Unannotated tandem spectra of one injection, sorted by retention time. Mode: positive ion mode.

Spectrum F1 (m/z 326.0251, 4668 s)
peakList <- data.frame(mz = c(266.9487, 309.2844, 250.9015, 197.0565, 182.9723, 285.1252, 308.3113, 269.0959, 133.0094, 253.1955, 291.2066, 137.0032, 310.2386, 239.1906, 281.2784, 175.0073, 294.8048, 283.1831),
  rel = c(100, 35, 27, 11, 9, 9, 8, 8, 7, 7, 6, 6, 5, 5, 4, 4, 4, 4))

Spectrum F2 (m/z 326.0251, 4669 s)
peakList <- data.frame(mz = c(266.0356, 308.3306, 267.1029, 307.3348, 265.3153, 309.2831, 268.1930, 123.0885, 263.2115, 181.1063, 284.1518, 237.2089, 251.1904, 291.3179, 252.1629, 86.0823, 182.0784, 179.1207),
  rel = c(100, 41, 32, 31, 17, 14, 7, 6, 5, 5, 5, 5, 5, 4, 4, 4, 4, 3))

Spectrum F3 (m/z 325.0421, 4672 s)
peakList <- data.frame(mz = c(307.2072, 264.9578, 306.2015, 266.0312, 267.0729, 283.1576, 180.9370, 289.2807, 264.1111, 307.9912, 279.2414, 193.1347, 243.0817, 282.0514, 237.1010, 263.2448, 251.1791, 281.1945),
  rel = c(100, 92, 28, 27, 23, 13, 13, 12, 12, 11, 9, 8, 8, 8, 8, 6, 5, 5))

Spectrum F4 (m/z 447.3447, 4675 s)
peakList <- data.frame(mz = c(289.1271, 141.0033, 307.0975, 85.0310, 99.0088, 148.9282, 429.1654, 389.2084, 387.0749, 431.1152, 430.3065),
  rel = c(100, 93, 42, 30, 24, 9, 8, 3, 3, 3, 2))

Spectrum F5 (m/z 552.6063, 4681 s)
peakList <- data.frame(mz = c(534.6538, 535.5883, 496.3339, 296.2896, 493.3456, 492.3739, 495.2306, 494.3213, 470.3886, 467.3223, 313.2292, 497.3883, 352.3918, 297.3524, 471.2789, 516.4685, 509.4459, 468.2238),
  rel = c(100, 95, 60, 36, 18, 18, 17, 15, 15, 10, 8, 8, 8, 7, 7, 5, 5, 5))

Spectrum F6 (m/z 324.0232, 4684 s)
peakList <- data.frame(mz = c(306.2323, 264.1259, 305.3650, 265.0398, 263.1521, 180.0167, 266.1023, 307.1977, 179.0540, 239.0951, 282.1624, 288.3092, 281.2078, 277.2361, 289.2290, 236.1055, 247.1817, 251.1962),
  rel = c(100, 88, 65, 58, 35, 31, 30, 29, 27, 18, 17, 15, 12, 12, 10, 10, 10, 10))

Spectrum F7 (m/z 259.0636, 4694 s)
peakList <- data.frame(mz = c(217.0510, 241.1977, 199.1831, 156.9997, 242.1472, 240.1776, 177.1414, 187.1855, 201.1082, 185.1476, 200.0049, 211.2305, 213.2002, 174.0289, 179.0668, 246.2067, 198.1168, 184.1829),
  rel = c(100, 77, 35, 32, 22, 15, 15, 13, 9, 9, 8, 8, 7, 7, 6, 6, 5, 5))

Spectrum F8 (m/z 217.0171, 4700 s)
peakList <- data.frame(mz = c(157.0041, 199.0907, 173.0302, 155.0040, 59.0426, 157.9330, 115.0447, 197.9660, 174.0959, 147.1259, 133.0997, 175.9972, 175.1641, 135.0893, 200.0641, 114.1001, 189.2130, 129.0641),
  rel = c(100, 57, 43, 37, 31, 13, 12, 7, 7, 7, 7, 6, 6, 5, 5, 5, 5, 5))

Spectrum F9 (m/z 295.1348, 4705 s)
peakList <- data.frame(mz = c(277.1978, 237.1063, 178.9846, 235.1192, 278.2723, 259.2905, 253.1501, 236.1494, 137.0976, 207.1414, 276.2707, 209.1319, 251.1397, 123.0459, 221.2621, 149.0598, 151.1252, 234.1298),
  rel = c(100, 26, 23, 19, 15, 14, 12, 9, 8, 8, 7, 7, 7, 6, 6, 6, 6, 5))

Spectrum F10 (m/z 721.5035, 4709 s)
peakList <- data.frame(mz = c(703.6767, 661.3917, 183.9561, 704.6534, 702.7545, 663.3089, 636.0745, 639.6119, 664.1654, 637.2090, 662.3970, 685.4916, 677.5683, 679.5674, 465.3653, 678.5855, 713.0515, 557.2875),
  rel = c(100, 70, 40, 33, 29, 28, 26, 23, 21, 21, 19, 19, 16, 11, 11, 11, 11, 11))

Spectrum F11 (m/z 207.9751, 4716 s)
peakList <- data.frame(mz = c(191.1126, 190.1714, 166.0703, 180.0967, 166.9560, 151.0264, 149.0315, 165.1518, 97.0414, 110.1214, 148.0508, 113.0898, 193.1136, 161.1427, 150.1716, 108.0413, 162.1423, 111.0716),
  rel = c(100, 90, 77, 49, 45, 40, 34, 32, 22, 22, 19, 15, 15, 15, 15, 13, 13, 12))

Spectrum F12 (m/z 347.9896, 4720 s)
peakList <- data.frame(mz = c(331.2261, 289.1488, 291.1119, 266.9764, 330.3436, 313.2020, 306.2644, 332.2724, 307.1486, 290.1882, 249.1253, 292.2744, 209.0656, 191.1346, 321.3683, 264.1436, 340.7646, 195.0679),
  rel = c(100, 29, 21, 18, 16, 12, 11, 10, 8, 8, 7, 6, 6, 6, 6, 6, 6, 6))

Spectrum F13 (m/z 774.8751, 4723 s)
peakList <- data.frame(mz = c(774.8778, 184.0733),
  rel = c(100, 1))

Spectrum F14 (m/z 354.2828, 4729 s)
peakList <- data.frame(mz = c(102.9798, 175.0207, 337.2049, 336.2265, 294.2047, 267.0327, 295.1052, 296.1788, 310.2448, 319.3965, 297.1448, 312.2068, 292.2576),
  rel = c(100, 50, 31, 23, 6, 5, 4, 4, 3, 2, 2, 2, 2))

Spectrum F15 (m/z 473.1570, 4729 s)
peakList <- data.frame(mz = c(417.2188, 195.0358, 237.0829, 361.1570, 103.0752, 104.9918, 116.9674, 267.1210, 296.9409, 320.9638, 432.0898, 363.1715, 341.1583, 135.1169, 150.0626, 244.9407, 133.8686, 120.9934),
  rel = c(100, 80, 50, 35, 11, 8, 7, 5, 5, 4, 4, 4, 4, 4, 3, 3, 3, 3))

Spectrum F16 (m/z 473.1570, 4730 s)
peakList <- data.frame(mz = c(237.0592, 417.3087, 455.4155, 413.2948, 456.3666, 415.3156, 454.5301, 195.0457, 391.1203, 388.1924, 399.2279, 385.3747, 291.0219, 411.3603, 414.3223, 431.2958, 443.5338, 289.0981),
  rel = c(100, 68, 26, 13, 9, 9, 8, 7, 7, 7, 5, 4, 4, 3, 3, 3, 3, 3))

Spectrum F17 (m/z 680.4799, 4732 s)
peakList <- data.frame(mz = c(606.3753, 662.4373, 550.3165, 133.0856, 614.8564, 357.4131, 135.1655, 401.6714, 416.8237, 530.5573, 315.8086, 227.1958),
  rel = c(100, 78, 49, 46, 38, 36, 36, 36, 34, 33, 33, 32))

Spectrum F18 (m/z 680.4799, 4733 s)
peakList <- data.frame(mz = c(662.5217, 663.6103, 624.6166, 620.7279, 622.8486, 595.3004, 621.9856, 623.6487, 644.6591, 596.2617, 617.6691, 619.7518, 492.3827, 592.4045, 563.6218, 580.5472, 508.4319, 608.3481),
  rel = c(100, 47, 38, 32, 28, 16, 16, 15, 13, 11, 9, 9, 8, 7, 7, 7, 7, 7))

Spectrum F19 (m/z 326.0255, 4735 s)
peakList <- data.frame(mz = c(266.9859, 224.9788, 223.9945, 267.0096, 249.9742, 266.0053, 98.9838, 267.9926, 233.0356, 183.0229, 153.0699, 141.9960, 174.9921, 229.1011, 133.0859, 197.0782, 245.1479, 251.0465),
  rel = c(100, 59, 33, 28, 14, 13, 13, 8, 5, 4, 3, 3, 3, 3, 3, 2, 2, 2))

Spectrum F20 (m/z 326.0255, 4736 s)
peakList <- data.frame(mz = c(267.0157, 309.2452, 251.0183, 197.0255, 269.1005, 308.3589, 245.1691, 310.2782, 285.0743, 182.9860, 253.1862, 266.1210, 239.2084, 136.9634, 133.0568, 268.1368, 281.2339, 175.0696),
  rel = c(100, 32, 25, 12, 11, 10, 9, 8, 8, 8, 7, 5, 5, 5, 5, 4, 3, 3))

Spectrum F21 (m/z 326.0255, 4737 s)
peakList <- data.frame(mz = c(266.9892, 266.0057, 224.9788, 223.9782, 222.9935, 265.0047),
  rel = c(100, 41, 34, 8, 4, 3))

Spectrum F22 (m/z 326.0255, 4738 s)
peakList <- data.frame(mz = c(265.9999, 308.2585, 307.2386, 266.9989, 309.2414, 265.0880, 180.9878, 284.3391, 193.1581, 268.2317, 283.1576, 290.2530, 289.3466, 226.1933, 252.2308, 243.1348, 211.1824, 280.2095),
  rel = c(100, 44, 36, 29, 14, 11, 9, 8, 6, 6, 6, 5, 5, 4, 4, 4, 3, 3))

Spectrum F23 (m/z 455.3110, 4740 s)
peakList <- data.frame(mz = c(437.3186, 395.1988, 371.1978, 373.1414, 397.1300, 438.3906, 315.1480, 381.1653, 329.1800, 359.0409, 419.3659, 396.1476, 325.1586, 369.9851, 367.1996, 413.2515, 209.0614, 267.0954),
  rel = c(100, 53, 30, 28, 27, 25, 22, 19, 19, 18, 14, 13, 12, 11, 11, 10, 10, 9))

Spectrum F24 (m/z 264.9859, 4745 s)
peakList <- data.frame(mz = c(247.1960, 246.1665, 205.0590, 151.1590, 95.1065, 177.1012, 81.1150, 123.0889, 207.0174, 223.1155, 181.0789, 109.0748, 149.1541, 163.0894, 97.0334, 125.1154, 248.1490, 165.1841),
  rel = c(100, 12, 10, 7, 7, 7, 6, 6, 6, 5, 5, 5, 5, 4, 4, 4, 3, 3))

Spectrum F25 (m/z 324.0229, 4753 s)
peakList <- data.frame(mz = c(264.9868, 264.0030, 222.9764, 238.9996, 179.0268),
  rel = c(100, 43, 18, 3, 2))

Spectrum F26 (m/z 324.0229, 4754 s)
peakList <- data.frame(mz = c(306.3082, 264.0716, 305.1930, 265.0893, 307.2120, 179.0395, 239.0556, 263.1505, 266.1149, 179.9642, 282.1801, 288.2690, 225.2586, 267.2325, 235.2024, 137.0302, 181.0562, 208.1491),
  rel = c(100, 93, 87, 65, 44, 32, 25, 23, 19, 19, 17, 13, 11, 10, 9, 9, 9, 8))

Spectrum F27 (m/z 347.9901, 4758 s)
peakList <- data.frame(mz = c(330.3893, 329.2956, 290.2003, 288.2636, 331.2470, 306.1739, 304.2518, 266.1276, 307.0362, 305.2366, 235.2139, 285.1703, 289.2327, 191.2132, 263.1108, 204.9884, 178.1558, 219.9149),
  rel = c(100, 49, 39, 33, 25, 23, 22, 21, 19, 19, 17, 17, 15, 15, 15, 14, 13, 12))

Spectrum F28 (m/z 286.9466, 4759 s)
peakList <- data.frame(mz = c(104.9142, 269.1359, 227.1083, 228.9525, 268.2547, 204.9083, 245.1035, 270.2121, 177.0223, 251.1568, 244.1133, 213.1501, 243.1382, 189.1098, 226.2670, 203.2346, 167.1694, 231.2048),
  rel = c(100, 41, 23, 20, 15, 14, 13, 11, 9, 8, 7, 7, 5, 5, 4, 4, 4, 3))

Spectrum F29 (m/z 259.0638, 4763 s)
peakList <- data.frame(mz = c(217.0860, 241.1162, 199.0649, 156.8685, 240.2561, 242.2802, 201.1063, 198.1309, 216.1964, 215.1990, 223.2225, 185.0899, 183.1049, 167.1291, 231.2849, 200.0171, 177.0765, 171.8400),
  rel = c(100, 91, 53, 44, 33, 24, 18, 18, 15, 13, 10, 9, 9, 9, 8, 7, 7, 7))

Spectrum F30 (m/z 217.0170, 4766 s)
peakList <- data.frame(mz = c(157.1048, 155.0439, 173.0154, 199.0749, 157.9212, 115.0975, 199.9811, 175.0728, 159.2031, 129.0756, 161.0828, 175.8901, 173.7887, 156.0359, 147.0972, 111.0888, 198.1553, 131.0326),
  rel = c(100, 54, 47, 45, 9, 8, 7, 7, 6, 6, 5, 5, 5, 5, 5, 4, 3, 2))

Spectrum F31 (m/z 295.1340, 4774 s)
peakList <- data.frame(mz = c(179.0268, 138.0001, 277.2116, 237.0576, 178.9735, 277.1400, 207.0979, 162.0006, 180.9170, 235.1286, 237.0204, 109.1010, 181.0840, 221.1150, 123.1153, 123.0421, 116.9682, 237.1089),
  rel = c(100, 47, 37, 28, 28, 25, 24, 22, 21, 19, 18, 16, 16, 14, 14, 14, 13, 13))

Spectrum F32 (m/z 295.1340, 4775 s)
peakList <- data.frame(mz = c(277.1895, 235.1715, 237.1536, 179.0536, 278.2208, 259.2242, 249.2006, 253.2101, 251.2554, 123.0917, 177.1140, 207.1458, 97.1017, 137.1197, 267.2799, 238.1400, 276.2710, 211.2067),
  rel = c(100, 24, 22, 20, 15, 10, 7, 7, 6, 6, 5, 5, 5, 5, 4, 4, 4, 4))

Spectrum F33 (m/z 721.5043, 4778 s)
peakList <- data.frame(mz = c(703.7349, 661.4874, 704.6412, 663.3870, 636.2085, 702.8946, 184.0305, 662.3600, 678.6718, 637.2454, 597.6339, 639.4030, 675.6430, 685.5908, 677.7412, 647.4318, 705.5590, 483.6798),
  rel = c(100, 63, 48, 41, 31, 31, 26, 25, 22, 21, 20, 19, 16, 15, 12, 12, 12, 11))

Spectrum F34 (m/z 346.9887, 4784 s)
peakList <- data.frame(mz = c(329.3131, 287.1114, 186.9964, 289.1843, 304.1424, 265.0205, 262.1335, 301.3089, 306.0241, 328.3321, 286.2697, 305.0446, 303.1973, 319.2806, 318.2805, 331.1058, 247.0352, 259.2981),
  rel = c(100, 22, 20, 16, 16, 15, 14, 12, 11, 10, 10, 10, 9, 9, 7, 7, 7, 6))

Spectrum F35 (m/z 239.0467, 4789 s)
peakList <- data.frame(mz = c(196.0393, 179.0267, 197.0403, 138.0003, 195.0358, 116.9678, 180.9947, 162.0002, 117.9710, 182.1535, 222.1856, 180.0112, 156.0103, 221.2019, 196.1687, 134.9784, 138.9839),
  rel = c(100, 73, 53, 45, 43, 43, 30, 22, 18, 9, 5, 4, 3, 3, 3, 3, 3))

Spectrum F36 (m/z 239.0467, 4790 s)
peakList <- data.frame(mz = c(178.9944, 195.9956, 221.1294, 197.0250, 194.9706, 222.2126, 181.0798, 182.0763, 132.9947, 178.0642, 124.0616, 138.0486, 193.1570, 177.0776, 220.1487, 89.1223, 203.1909, 180.0100),
  rel = c(100, 69, 40, 39, 30, 11, 9, 8, 7, 5, 5, 5, 4, 3, 3, 2, 2, 2))

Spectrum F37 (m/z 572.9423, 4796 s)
peakList <- data.frame(mz = c(555.5853, 513.3777, 554.5479, 515.3257, 514.4261, 485.5567, 512.5053, 556.5874, 488.2396, 270.2745, 491.3429, 529.7487, 441.4649, 511.6868, 530.8155, 499.4286, 425.4462, 383.3376),
  rel = c(100, 70, 42, 36, 22, 21, 21, 20, 18, 17, 15, 15, 14, 14, 12, 12, 12, 12))

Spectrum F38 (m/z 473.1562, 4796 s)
peakList <- data.frame(mz = c(417.2185, 195.0359, 237.0830, 361.1560, 104.9922, 103.0754, 325.1633, 116.9681, 305.0961, 253.1400, 399.1947, 211.8304, 212.0364, 398.4153),
  rel = c(100, 61, 46, 28, 13, 13, 6, 5, 5, 4, 4, 3, 3, 2))

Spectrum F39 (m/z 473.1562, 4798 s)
peakList <- data.frame(mz = c(237.0184, 417.2326, 455.4361, 413.2132, 454.3671, 415.2246, 456.3709, 195.0072, 437.1714, 391.1509, 427.3843, 416.1622, 399.4001, 289.0746, 359.3101, 388.2008, 414.2377, 291.0082),
  rel = c(100, 65, 28, 12, 11, 9, 9, 8, 5, 4, 4, 3, 3, 3, 3, 3, 3, 3))

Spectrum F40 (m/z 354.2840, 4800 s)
peakList <- data.frame(mz = c(102.9978, 175.0388, 337.2722, 336.2967, 294.1057, 296.2001, 295.2003, 318.2624, 297.1548, 319.3368, 180.9533),
  rel = c(100, 52, 31, 28, 7, 6, 4, 3, 3, 3, 2))

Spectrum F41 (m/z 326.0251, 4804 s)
peakList <- data.frame(mz = c(266.9860, 224.9786, 223.9944, 267.0100, 98.9838, 249.9736, 266.0051, 267.9924, 233.0352, 174.9921, 183.0226, 141.9959, 197.0784, 153.0691, 251.0463, 163.0337),
  rel = c(100, 58, 29, 24, 15, 15, 14, 8, 4, 3, 3, 3, 3, 2, 2, 2))

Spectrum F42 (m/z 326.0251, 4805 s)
peakList <- data.frame(mz = c(266.9974, 309.2039, 250.9684, 308.2350, 253.2155, 197.0724, 285.2071, 137.0207, 245.1240, 269.2049, 268.1636, 266.2936, 183.0446, 291.2725, 177.1155, 310.2808, 283.2516, 133.1039),
  rel = c(100, 28, 26, 10, 9, 9, 8, 7, 7, 6, 6, 6, 6, 5, 4, 4, 4, 4))

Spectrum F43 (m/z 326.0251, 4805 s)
peakList <- data.frame(mz = c(266.9891, 266.0056, 224.9787, 223.9780, 222.9935, 265.0046),
  rel = c(100, 42, 33, 7, 4, 2))

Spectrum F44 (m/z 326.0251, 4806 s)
peakList <- data.frame(mz = c(265.9695, 308.1780, 267.0418, 307.1917, 309.1912, 265.1576, 268.0239, 284.2305, 282.1449, 289.3428, 252.2050, 237.1319, 181.0051, 241.0693, 280.2634, 291.2106, 182.0461, 290.2586),
  rel = c(100, 41, 31, 28, 11, 9, 8, 6, 6, 6, 5, 5, 5, 5, 5, 4, 4, 3))

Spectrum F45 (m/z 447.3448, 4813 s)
peakList <- data.frame(mz = c(289.1228, 141.0569, 307.1970, 85.0478, 99.0503, 148.9863, 429.4034, 431.2150, 387.2709, 287.1358, 167.0952, 82.9919),
  rel = c(100, 91, 44, 27, 22, 9, 9, 3, 3, 2, 2, 2))

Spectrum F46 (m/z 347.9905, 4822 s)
peakList <- data.frame(mz = c(331.3227, 305.1951, 289.1790, 291.2412, 267.0666, 330.2797, 307.1970, 332.2468, 303.2549, 261.2502, 233.1482, 313.2698, 288.2322, 195.0258, 275.2646, 321.3414, 123.0979, 81.0842),
  rel = c(100, 22, 19, 18, 18, 18, 14, 13, 13, 12, 8, 8, 8, 7, 7, 5, 5, 5))

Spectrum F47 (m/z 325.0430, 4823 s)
peakList <- data.frame(mz = c(307.2256, 265.0074, 267.0332, 265.9979, 306.2279, 289.2498, 181.0580, 282.2263, 283.1854, 193.1834, 263.1562, 264.1008, 251.0992, 308.2467, 237.1093, 279.1747, 243.1335, 179.0677),
  rel = c(100, 98, 28, 26, 25, 15, 15, 11, 10, 10, 9, 9, 8, 8, 8, 8, 7, 6))

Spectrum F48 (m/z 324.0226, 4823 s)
peakList <- data.frame(mz = c(264.9867, 264.0029, 222.9763, 238.9999, 179.0267),
  rel = c(100, 42, 17, 4, 2))

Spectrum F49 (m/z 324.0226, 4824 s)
peakList <- data.frame(mz = c(306.2370, 305.1891, 264.1270, 264.9875, 307.1836, 180.0096, 266.0792, 282.1613, 239.0770, 235.0852, 281.0776, 279.2001, 261.1235, 296.3281, 267.2132, 197.0983, 181.0631, 193.0696),
  rel = c(100, 81, 65, 54, 37, 24, 20, 17, 14, 14, 12, 10, 10, 8, 8, 7, 7, 6))

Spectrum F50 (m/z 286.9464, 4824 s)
peakList <- data.frame(mz = c(104.9920, 177.0672, 222.8712, 204.9567, 205.0440),
  rel = c(100, 8, 3, 3, 2))

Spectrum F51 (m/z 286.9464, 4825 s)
peakList <- data.frame(mz = c(104.8944, 269.1519, 228.9323, 227.1404, 268.3072, 205.0815, 177.0186, 245.0538, 226.2723, 155.0860, 270.3186, 241.2503, 240.0713, 222.9115, 243.0894, 231.1534, 244.1309, 230.2448),
  rel = c(100, 33, 24, 19, 14, 14, 11, 9, 8, 7, 5, 5, 5, 4, 4, 4, 3, 3))

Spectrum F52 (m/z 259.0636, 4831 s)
peakList <- data.frame(mz = c(217.0128, 241.2324, 156.9129, 199.1436, 201.1283, 242.0626, 177.0324, 240.2710, 216.0193, 231.1115, 197.1450, 215.1283, 175.2197, 142.0484, 213.1527, 181.1001, 203.1589, 174.0127),
  rel = c(100, 97, 50, 40, 24, 20, 16, 15, 12, 10, 6, 6, 5, 5, 4, 4, 4, 4))

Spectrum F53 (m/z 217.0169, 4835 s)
peakList <- data.frame(mz = c(157.0299, 173.0390, 199.1139, 155.0257, 58.9871, 115.0353, 175.0418, 157.9647, 114.0505, 111.1005, 181.1005, 198.1784, 129.0015, 159.0167, 156.0667, 175.9779, 89.0841, 189.1317),
  rel = c(100, 51, 44, 26, 20, 12, 11, 10, 8, 7, 6, 6, 4, 4, 4, 3, 3, 2))

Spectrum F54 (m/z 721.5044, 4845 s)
peakList <- data.frame(mz = c(184.0730, 185.0768, 400.9945, 278.8942, 254.2974, 477.0642, 409.7032, 555.4415, 352.8532, 317.6560),
  rel = c(100, 12, 8, 4, 4, 4, 3, 3, 3, 3))

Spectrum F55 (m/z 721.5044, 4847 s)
peakList <- data.frame(mz = c(703.7183, 661.4620, 702.8248, 663.4008, 636.1663, 184.0509, 597.5997, 704.7504, 640.2478, 677.8418, 691.9037, 689.6344, 685.7971, 397.4337, 639.3519, 678.7212, 677.0580, 546.8301),
  rel = c(100, 99, 51, 50, 47, 47, 25, 24, 21, 18, 16, 15, 15, 14, 13, 12, 12, 12))

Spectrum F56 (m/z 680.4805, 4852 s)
peakList <- data.frame(mz = c(662.4105, 663.5978, 623.0918, 624.4043, 595.1937, 622.3041, 620.5698, 596.2121, 621.5849, 619.9030, 644.8472, 636.6375, 568.5090, 576.8321, 383.2427, 599.1191, 671.8232, 518.4561),
  rel = c(100, 56, 33, 28, 26, 19, 16, 13, 12, 11, 10, 9, 9, 8, 7, 7, 6, 6))

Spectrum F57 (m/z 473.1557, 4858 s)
peakList <- data.frame(mz = c(417.2184, 195.0358, 237.0827, 361.1571, 103.0751, 104.9920, 116.9682, 211.0956, 296.9403, 399.1961, 182.8389, 195.0983, 313.1812, 279.1620, 149.0452, 131.1526, 181.9396, 365.0619),
  rel = c(100, 75, 56, 28, 11, 10, 5, 5, 5, 4, 4, 4, 4, 4, 3, 3, 3, 3))

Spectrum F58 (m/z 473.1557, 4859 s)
peakList <- data.frame(mz = c(236.9901, 417.1770, 455.4081, 415.3053, 413.2292, 454.4732, 194.9511, 388.1834, 391.0395, 456.2713, 399.2771, 389.0872, 327.0930, 385.2045, 414.4358, 411.4651, 355.0634, 437.2658),
  rel = c(100, 80, 25, 13, 13, 11, 10, 6, 6, 5, 5, 4, 3, 3, 3, 3, 2, 2))

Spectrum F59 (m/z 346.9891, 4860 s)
peakList <- data.frame(mz = c(104.9920, 286.9810, 123.0811, 329.2797, 229.2785, 286.2318, 196.9178, 155.8499, 319.6739, 189.0412, 187.0374, 118.9737),
  rel = c(100, 44, 35, 29, 23, 23, 23, 22, 21, 20, 20, 19))

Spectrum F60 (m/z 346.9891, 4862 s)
peakList <- data.frame(mz = c(329.2972, 288.9765, 287.2061, 186.9995, 305.0813, 330.1580, 264.8665, 259.1659, 303.1765, 263.0795, 301.2560, 247.0834, 286.3357, 291.2117, 185.0518, 277.2817, 261.1488, 163.0308),
  rel = c(100, 58, 43, 36, 35, 23, 20, 17, 17, 16, 16, 14, 14, 12, 12, 11, 10, 9))

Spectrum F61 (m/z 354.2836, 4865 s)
peakList <- data.frame(mz = c(103.0006, 175.0102, 337.1962, 336.2509, 294.0045, 296.0740, 295.0320, 280.1198, 312.2471, 319.2723, 310.1451),
  rel = c(100, 53, 31, 21, 8, 3, 3, 3, 2, 2, 2))

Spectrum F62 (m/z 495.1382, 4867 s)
peakList <- data.frame(mz = c(259.0645, 439.2027, 383.1400),
  rel = c(100, 42, 9))

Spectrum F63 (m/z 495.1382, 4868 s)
peakList <- data.frame(mz = c(258.9777, 439.2182, 477.3958, 435.2164, 476.3654, 413.1983, 383.0663, 437.3099, 459.2361, 409.9762, 478.4430, 453.2337, 436.4948, 417.3858, 407.3260, 433.3906, 434.3425, 452.4187),
  rel = c(100, 98, 23, 12, 8, 7, 5, 4, 4, 3, 3, 3, 3, 3, 3, 3, 2, 2))

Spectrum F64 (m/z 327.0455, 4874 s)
peakList <- data.frame(mz = c(266.9859, 224.9785, 223.9944, 267.0096, 266.0048, 249.9741, 98.9838, 267.9926, 233.0354, 174.9919, 197.0791, 183.0232, 141.9959, 133.0853),
  rel = c(100, 53, 29, 26, 15, 13, 13, 8, 5, 4, 3, 3, 3, 2))

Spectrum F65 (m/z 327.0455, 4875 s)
peakList <- data.frame(mz = c(267.0118, 250.9737, 309.2945, 253.2413, 269.0716, 197.0954, 308.3493, 310.3027, 245.0367, 195.1224, 285.2579, 266.2547, 132.9868, 175.0233, 291.2596, 136.9932, 182.9950, 281.2106),
  rel = c(100, 41, 29, 10, 10, 10, 10, 9, 9, 8, 6, 6, 6, 6, 6, 5, 5, 5))

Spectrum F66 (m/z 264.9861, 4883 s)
peakList <- data.frame(mz = c(247.1698, 204.9238, 246.2076, 177.1535, 163.0868, 123.0182, 191.1608, 207.0491, 95.0089, 223.0839, 111.1249, 97.0764, 137.0691, 135.0567, 248.1017, 151.1519, 237.1562, 219.2179),
  rel = c(100, 13, 10, 7, 6, 6, 6, 5, 5, 5, 5, 5, 5, 5, 5, 5, 5, 5))

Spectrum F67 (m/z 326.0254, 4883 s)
peakList <- data.frame(mz = c(266.9890, 266.0055, 224.9786, 223.9781, 222.9933, 265.0042),
  rel = c(100, 44, 18, 4, 2, 2))

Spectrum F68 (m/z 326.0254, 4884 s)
peakList <- data.frame(mz = c(265.9836, 308.1873, 266.9787, 307.3051, 309.2372, 265.1089, 284.2072, 268.0135, 237.1409, 181.0562, 269.2004, 193.1535, 263.1434, 280.0634, 211.1435, 290.2688, 283.1801, 97.1079),
  rel = c(100, 42, 40, 29, 19, 14, 8, 8, 7, 6, 6, 5, 5, 4, 4, 4, 3, 3))

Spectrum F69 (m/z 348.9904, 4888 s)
peakList <- data.frame(mz = c(331.3131, 289.0935, 291.0935, 307.1164, 340.2805, 261.1022, 321.2157, 305.2798, 290.2522, 266.9814, 187.0059, 332.2688, 313.2514, 303.3336, 247.0958, 151.1133, 275.1400, 179.0970),
  rel = c(100, 36, 18, 16, 13, 12, 12, 12, 11, 10, 10, 8, 8, 7, 7, 7, 6, 6))

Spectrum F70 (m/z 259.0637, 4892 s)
peakList <- data.frame(mz = c(216.9824, 241.2010, 156.9978, 199.0594, 215.1082, 216.2044, 177.0896, 223.2337, 185.1832, 201.1783, 203.1968, 242.2292, 198.1732, 200.1376, 188.9279, 174.1378, 171.1337, 125.1696),
  rel = c(100, 72, 32, 28, 13, 13, 13, 13, 12, 11, 11, 10, 8, 7, 6, 6, 6, 5))

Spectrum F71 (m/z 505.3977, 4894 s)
peakList <- data.frame(mz = c(487.5162, 445.2383, 496.8976, 488.4997, 447.3888, 469.4439, 423.1075, 417.3969, 460.9992, 403.3718, 463.3708, 420.2372, 462.2712, 455.5481, 431.4579, 429.3929, 459.5554, 343.3104),
  rel = c(100, 39, 29, 29, 24, 16, 15, 12, 11, 10, 7, 7, 7, 7, 7, 6, 6, 6))

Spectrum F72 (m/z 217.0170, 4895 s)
peakList <- data.frame(mz = c(157.0153, 199.1104, 173.0395, 155.0974, 175.0900, 176.0571, 114.9817, 158.0643, 114.0793, 174.0311, 134.9959, 161.1480, 111.1034, 189.2416, 133.1170, 188.0965, 147.1711, 200.1046),
  rel = c(100, 67, 43, 39, 13, 11, 9, 8, 6, 4, 4, 4, 4, 4, 3, 3, 3, 3))

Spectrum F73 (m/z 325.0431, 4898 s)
peakList <- data.frame(mz = c(265.0443, 307.2497, 266.0254, 306.2950, 267.0720, 289.3245, 181.1109, 251.1487, 283.1622, 237.1819, 308.3380, 243.1252, 193.1324, 179.1505, 279.1370, 223.1989, 211.1493, 123.0595),
  rel = c(100, 92, 24, 24, 23, 14, 10, 10, 10, 9, 9, 8, 8, 5, 5, 4, 4, 4))

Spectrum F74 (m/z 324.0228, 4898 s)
peakList <- data.frame(mz = c(264.9868, 264.0030, 222.9764, 238.9995, 179.0268),
  rel = c(100, 43, 17, 4, 2))

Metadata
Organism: Homo sapiens
Mass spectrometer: LTQ Orbitrap Velos
Material: Calu-3 2B4 cells
Treatment: mock infection
Time: 12 hours
Method: lipidomics, positive mode
Title: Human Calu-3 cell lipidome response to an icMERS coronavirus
